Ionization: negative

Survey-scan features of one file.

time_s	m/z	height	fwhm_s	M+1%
276	1283.204	4.4e2	4	-
276	1181.767	3.6e2	4	104
276	1280.204	2.9e2	4	125
276	1787.408	2.0e2	4	104
276	1285.213	1.9e2	4	57
276	578.699	1.8e2	5	-
276	579.382	1.7e2	4	-
276	695.097	1.4e2	5	-
276	579.875	1.4e2	4	-
276	1279.206	1.3e2	4	-
276	1171.334	9.1e1	5	-
276	749.046	8.3e1	4	-
276	751.043	8.1e1	8	-
276	116.929	5.9e1	5	-
276	445.077	4.3e1	5	-
277	720.049	4.9e2	5	-
277	725.066	4.7e2	7	35
277	963.278	3.4e2	6	-
277	717.050	3.4e2	5	39
277	593.157	2.1e2	5	38
277	1257.248	1.6e2	5	-
277	1208.234	1.3e2	4	83
277	1213.242	6.6e1	5	-
277	808.083	5.6e1	3	-
277	733.046	3.4e1	12	-
277	705.046	3.3e1	5	-
278	679.084	6.2e2	7	-
278	565.190	3.4e2	3	-
278	677.080	3.1e2	7	-
278	727.074	1.5e2	9	40
278	672.080	8.7e1	6	-
278	683.082	8.3e1	3	-
278	645.148	6.6e1	7	-
278	739.039	5.3e1	9	-
278	630.068	4.5e1	8	-
278	603.609	4.1e1	5	-
279	750.053	7.6e1	9	-
279	122.970	5.7e1	40	-
279	752.047	5.1e1	11	-
280	607.166	8.1e3	3	-
280	609.176	7.2e2	3	-
280	755.089	4.3e2	3	-
280	329.138	1.7e2	3	-
280	754.067	7.4e1	6	-
280	708.086	6.9e1	4	-
280	821.999	3.4e1	9	-
281	419.136	1.9e2	4	-
281	753.050	1.2e2	9	-
284	585.197	9.2e1	12	-
284	115.004	4.7e1	4	-
284	555.224	3.0e1	4	-
285	717.276	9.9e1	7	-
286	533.166	9.8e1	5	-
287	505.133	9.9e2	3	27
287	390.127	5.3e2	4	22
287	561.054	3.7e2	4	-
287	341.103	3.7e2	5	-
287	633.011	2.0e2	4	-
287	563.050	1.7e2	5	-
287	1067.194	1.5e2	5	-
287	630.017	1.3e2	7	-
287	632.016	1.2e2	3	-
287	1011.284	1.0e2	5	-
287	627.014	1.0e2	3	-
287	629.018	6.4e1	6	-
287	701.206	6.0e1	4	-
287	1083.290	3.5e1	5	-
288	389.121	1.0e3	8	-
289	649.178	1.8e2	5	-
290	306.076	2.0e2	5	-
291	193.048	2.5e2	4	-
291	195.066	1.2e2	8	-
291	565.195	5.6e1	5	-
292	735.072	1.5e3	4	33
292	339.069	1.1e3	3	-
292	732.062	8.1e2	3	-
292	733.066	7.2e2	3	-
292	677.133	6.3e2	4	37
292	224.066	5.6e2	5	-
292	438.996	2.8e2	3	21
292	728.068	2.7e2	3	47
292	340.077	2.4e2	3	-
292	164.046	2.0e2	4	-
292	803.030	1.7e2	5	-
292	1077.147	1.6e2	5	-
292	808.035	1.4e2	5	-
292	208.037	1.2e2	6	-
292	115.004	1.1e2	4	-
292	1129.077	9.4e1	3	-
292	741.068	9.3e1	3	-
292	1128.062	7.2e1	4	-
292	619.057	7.1e1	6	-
292	222.051	5.8e1	3	-
292	1134.070	5.8e1	3	-
292	421.996	5.0e1	6	-
292	163.041	4.4e1	4	-
292	260.894	2.9e1	8	-
292	207.029	2.9e1	6	-
293	649.174	1.4e2	5	-
293	455.997	5.1e1	4	-
293	876.968	3.8e1	5	-
294	397.006	5.8e1	9	-
294	156.895	4.1e1	46	-
294	178.847	3.1e1	7	-
296	158.893	3.6e1	61	-
297	133.013	2.7e2	5	-
297	394.995	5.2e1	4	-
299	159.894	4.3e1	90	-
300	845.241	3.0e1	7	-
301	389.123	4.7e2	5	-
301	505.135	1.6e2	6	-
301	729.241	3.1e1	9	-
302	447.092	2.7e2	3	-
302	357.136	2.0e2	4	-
304	146.898	2.9e1	23	-
306	416.103	1.2e3	4	22
310	533.165	8.6e1	3	-
311	673.213	9.2e1	7	51
314	577.158	7.1e1	9	-
317	419.132	9.5e2	3	-
317	535.144	3.2e2	3	-
317	223.060	1.1e2	7	-
320	965.271	6.6e1	7	52
320	761.260	4.2e1	4	-
322	162.892	6.7e1	92	-
322	923.293	6.4e1	11	49
324	161.893	3.3e1	67	-
328	873.247	4.2e1	7	-
332	757.234	2.2e2	8	45
334	405.044	2.7e2	4	-
334	407.042	1.1e2	4	-
334	164.894	4.1e1	73	-
335	403.045	7.1e2	4	-
339	146.900	2.9e1	6	-
342	156.894	3.7e1	18	-
344	591.168	1.3e3	6	32
349	945.270	1.1e2	8	-
349	757.227	3.6e1	12	-
352	464.105	9.4e1	4	-
352	628.374	4.7e1	4	-
356	735.299	4.8e1	5	-
360	487.124	1.2e2	5	-
360	341.102	9.7e1	4	-
363	591.167	8.6e1	6	-
364	160.895	4.3e1	10	-
365	156.896	3.8e1	42	-
367	159.892	3.8e1	32	-
371	162.893	7.4e1	266	-
371	156.896	3.8e1	42	-
375	158.893	3.6e1	50	-
378	144.896	2.9e1	60	-
380	161.893	3.6e1	38	-
382	185.034	1.3e2	4	-
384	164.894	3.8e1	103	-
387	156.893	3.8e1	18	-
401	159.891	3.3e1	7	-
401	146.897	3.1e1	72	-
410	159.894	4.1e1	46	-
414	161.893	3.4e1	45	-
414	158.894	3.0e1	15	-
419	164.892	3.1e1	18	-
421	160.892	5.6e1	175	-
422	577.152	2.9e1	30	-
422	461.106	2.9e1	6	-
424	459.110	1.1e2	8	-
428	146.899	3.2e1	11	-
443	242.175	5.7e1	9	-
450	164.894	3.9e1	24	-
452	146.896	4.1e1	11	-
457	161.893	3.4e1	34	-
460	146.899	3.1e1	14	-
467	159.893	4.1e1	80	-
476	156.894	4.1e1	86	-
478	164.894	3.9e1	34	-
496	160.892	4.7e1	137	-
497	156.898	3.0e1	7	-
503	200.892	2.9e1	18	-
504	156.895	3.4e1	38	-
505	161.892	3.4e1	22	-
513	146.899	2.9e1	43	-
528	161.894	3.2e1	11	-
534	159.893	3.8e1	41	-
541	164.893	3.4e1	53	-
549	531.082	3.1e1	10	-
550	530.086	7.3e1	17	-
550	635.009	2.9e1	14	-
572	161.892	3.1e1	71	-
573	156.894	2.9e1	15	-
575	159.891	3.1e1	9	-
575	164.893	3.0e1	34	-
598	200.891	3.5e1	57	-
607	159.896	3.3e1	18	-
614	675.364	4.2e1	6	49
620	721.357	2.9e1	12	36
624	159.893	3.0e1	7	-
626	200.893	3.8e1	36	-
626	160.892	3.0e1	19	-
633	562.318	5.1e1	7	-
636	162.894	4.7e1	26	-
640	200.889	3.0e1	9	-
